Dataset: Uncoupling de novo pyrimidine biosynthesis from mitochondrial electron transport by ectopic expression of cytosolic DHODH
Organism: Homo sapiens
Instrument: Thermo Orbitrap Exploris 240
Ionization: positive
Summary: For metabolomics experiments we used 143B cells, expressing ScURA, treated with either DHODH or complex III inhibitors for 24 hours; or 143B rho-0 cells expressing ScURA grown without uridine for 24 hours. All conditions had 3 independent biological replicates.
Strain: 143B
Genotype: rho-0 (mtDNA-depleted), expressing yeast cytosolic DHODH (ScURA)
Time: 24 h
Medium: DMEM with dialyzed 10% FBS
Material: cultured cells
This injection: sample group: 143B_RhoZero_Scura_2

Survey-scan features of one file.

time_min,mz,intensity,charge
8.65,261.121,1.2e5,-
8.65,358.996,9.7e4,-
8.65,318.177,9.2e4,-
8.65,97.991,8.9e4,-
8.65,352.055,7.8e4,-
8.65,730.238,7.4e4,-
8.65,157.989,7.2e4,-
8.67,284.197,3.6e5,1
8.67,232.140,2.8e5,-
8.67,274.990,1.4e5,-
8.67,271.104,1.3e5,-
8.67,220.935,1.0e5,-
8.67,310.952,8.0e4,-
8.68,156.077,1.3e5,-
8.68,714.726,6.6e4,-
8.68,547.247,6.4e4,-
8.68,115.964,6.3e4,-
8.70,74.096,1.2e6,-
8.70,142.948,2.4e5,-
8.70,371.037,7.7e4,-
8.70,372.967,6.7e4,-
8.71,253.008,3.3e5,-
8.71,349.055,2.4e5,-
8.71,262.907,2.0e5,-
8.71,142.026,7.5e4,-
8.73,240.925,1.3e5,-
8.73,338.902,7.8e4,-
8.73,452.844,7.0e4,-
8.75,460.825,3.2e5,-
8.75,221.077,2.5e5,-
8.75,430.862,2.4e5,-
8.75,357.056,1.7e5,-
8.75,231.026,1.2e5,-
8.75,578.776,1.0e5,-
8.75,528.839,9.7e4,-
8.75,654.771,9.0e4,-
8.75,206.066,7.3e4,-
8.75,461.918,7.2e4,-
8.75,352.949,6.1e4,-
8.76,204.087,3.4e5,-
8.76,186.076,1.9e5,-
8.76,248.088,1.4e5,-
8.76,531.864,7.8e4,-
8.76,268.103,6.3e4,-
8.78,454.817,8.0e4,-
8.78,476.827,7.6e4,-
8.79,176.971,9.6e5,-
8.79,136.062,4.3e5,-
8.79,492.008,2.0e5,-
8.79,514.838,1.5e5,-
8.79,556.794,1.3e5,-
8.79,353.921,1.2e5,-
8.79,290.146,6.9e4,-
8.81,336.894,8.0e5,-
8.81,433.887,7.0e5,1
8.81,196.961,4.4e5,-
8.81,338.076,3.4e5,-
8.81,97.028,1.3e5,-
8.81,573.820,1.3e5,-
8.81,418.865,1.2e5,-
8.81,418.857,9.1e4,-
8.81,605.895,7.5e4,-
8.81,636.760,6.7e4,-
8.83,618.575,2.2e5,-
8.83,658.742,1.7e5,-
8.83,392.915,1.7e5,-
8.83,653.787,1.5e5,-
8.83,188.958,1.2e5,-
8.83,190.957,1.0e5,-
8.83,409.941,9.2e4,-
8.83,332.885,7.1e4,-
8.84,98.984,6.4e5,-
8.84,116.011,2.2e5,-
8.84,316.904,1.7e5,-
8.84,720.080,1.4e5,-
8.84,507.918,1.0e5,-
8.84,490.892,1.0e5,-
8.84,311.965,9.1e4,-
8.84,588.869,8.0e4,-
8.84,719.937,7.8e4,-
8.84,357.934,7.2e4,-
8.84,103.956,7.1e4,-
8.84,720.366,6.9e4,-
8.84,213.016,6.6e4,-
8.84,840.092,6.1e4,-
8.86,417.860,1.7e5,-
8.86,766.700,9.8e4,-
8.86,766.777,9.5e4,-
8.86,373.911,6.8e4,-
8.87,205.082,4.7e5,-
8.87,720.223,1.5e5,-
8.87,294.938,1.3e5,-
8.87,711.936,1.2e5,-
8.87,262.140,8.0e4,-
8.87,391.884,7.9e4,-
8.87,766.931,7.1e4,-
8.89,176.971,1.1e6,-
8.89,414.884,2.3e5,-
8.89,293.907,1.5e5,-
8.89,448.835,1.1e5,-
8.89,236.957,7.3e4,-
8.90,193.998,1.4e5,-
8.90,380.964,8.7e4,-
8.90,392.882,6.3e4,-
8.92,243.026,2.9e5,-
8.92,139.988,1.9e5,-
8.92,427.095,1.2e5,-
8.92,145.050,6.8e4,-
8.92,141.983,6.7e4,-
8.92,294.905,6.2e4,-
8.93,376.971,1.2e6,1
8.93,283.019,2.3e5,-
8.93,160.043,1.8e5,-
8.93,414.897,1.0e5,-
8.93,549.288,9.8e4,-
8.93,120.966,9.5e4,-
8.93,696.843,7.8e4,-
8.93,261.037,6.4e4,-
8.95,618.199,9.9e5,-
8.95,618.324,6.3e5,-
8.95,320.021,3.4e5,1
8.95,276.155,1.8e5,-
8.95,549.400,8.6e4,-
8.95,478.941,7.3e4,-
8.95,89.071,6.6e4,-
8.95,546.812,6.5e4,-
8.97,278.994,1.2e6,1
8.97,474.948,1.0e6,1
8.97,694.848,1.7e5,-
8.97,218.943,1.0e5,-
8.97,282.987,7.7e4,-
8.97,232.600,6.8e4,-
8.97,235.005,6.2e4,-
8.97,500.023,6.1e4,-
8.98,90.091,2.9e5,-
8.98,496.930,1.5e5,-
8.98,454.958,1.1e5,-
8.98,304.162,9.0e4,-
9.00,245.057,1.7e5,-
9.00,400.949,1.7e5,-
9.00,618.700,7.9e4,-
9.01,212.090,8.1e4,-
9.01,830.508,7.8e4,-
9.01,498.926,6.1e4,-
9.03,398.953,3.5e5,-
9.03,171.005,1.3e5,-
9.03,192.987,1.1e5,-
9.03,706.942,7.4e4,-
9.03,173.056,6.1e4,-
9.04,191.066,1.0e6,1
9.04,213.048,1.9e5,-
9.04,258.663,1.1e5,2
9.04,452.844,7.8e4,-
9.06,220.935,1.2e5,-
9.06,436.866,7.1e4,-
9.08,240.925,1.8e5,-
9.08,338.886,9.3e4,-
9.08,365.105,7.7e4,-
9.08,214.969,6.7e4,-
9.08,352.935,6.5e4,-
9.09,273.037,4.4e5,1
9.09,198.953,4.3e5,-
9.09,358.876,2.2e5,-
9.09,594.811,9.5e4,-
9.09,841.952,7.9e4,-
9.09,436.879,7.3e4,-
9.11,142.948,2.7e5,-
9.11,313.030,2.3e5,-
9.11,262.907,1.9e5,-
9.11,330.073,1.2e5,-
9.11,338.902,1.0e5,-
9.11,209.059,6.1e4,-
9.12,380.858,1.1e5,-
9.14,589.045,2.0e5,1
9.15,291.048,6.1e4,-
9.17,405.010,4.5e5,1
9.17,706.656,3.0e5,-
9.17,712.151,8.5e4,-
9.17,766.854,8.3e4,-
9.17,68.661,6.7e4,-
9.19,584.089,5.0e5,1
9.19,705.796,3.5e5,1
9.19,250.038,3.1e5,-
9.19,422.036,2.4e5,-
9.19,593.185,1.5e5,-
9.19,679.783,8.7e4,-
9.19,647.936,7.4e4,-
9.19,592.683,6.6e4,-
9.20,617.823,1.0e6,-
9.20,605.980,2.8e5,-
9.20,725.925,2.1e5,1
9.20,741.904,1.1e5,-
9.22,706.083,9.4e5,-
9.22,291.130,8.9e5,1
9.22,706.369,7.2e5,-
9.22,617.698,4.7e5,-
9.22,618.450,3.9e5,-
9.22,823.429,2.0e5,3
9.22,712.079,1.8e5,-
9.22,592.809,1.4e5,-
